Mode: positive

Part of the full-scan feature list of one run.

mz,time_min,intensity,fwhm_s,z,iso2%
270.278,15.10,3.9e1,8,-,-
623.270,15.11,1.4e2,7,-,-
604.572,15.11,1.1e2,18,-,-
450.405,15.11,1.1e2,41,-,-
453.418,15.11,1.0e2,27,-,-
426.404,15.11,8.1e1,25,-,-
517.446,15.11,7.6e1,6,-,-
543.459,15.11,7.6e1,10,-,-
553.541,15.11,6.9e1,16,-,-
644.592,15.11,6.2e1,5,-,-
408.366,15.11,5.5e1,4,-,-
645.598,15.11,5.0e1,5,-,-
568.473,15.11,4.9e1,2,-,-
555.564,15.11,4.6e1,8,-,-
414.405,15.11,4.4e1,3,-,-
149.954,15.11,4.4e1,5,-,-
270.283,15.11,4.1e1,5,-,-
443.431,15.11,3.8e1,4,-,-
302.897,15.11,3.7e1,11,-,-
707.490,15.11,3.5e1,5,-,-
620.601,15.12,1.1e2,15,-,-
422.376,15.12,8.5e1,13,-,-
474.401,15.12,7.1e1,7,-,-
241.890,15.12,5.1e1,22,-,-
688.668,15.12,4.4e1,4,-,-
113.969,15.12,4.3e1,17,-,-
654.573,15.12,4.1e1,4,-,-
432.352,15.12,3.9e1,3,-,-
539.418,15.12,3.8e1,5,-,-
699.617,15.12,3.8e1,5,-,-
539.532,15.13,6.6e1,5,-,-
603.552,15.13,6.2e1,7,-,-
459.354,15.13,5.3e1,4,-,-
658.625,15.13,5.0e1,8,-,-
313.905,15.13,4.9e1,10,-,-
457.342,15.13,3.5e1,5,-,-
397.347,15.13,3.4e1,4,-,-
594.582,15.14,1.2e2,12,-,-
608.597,15.14,1.1e2,5,-,-
584.492,15.14,8.6e1,22,-,-
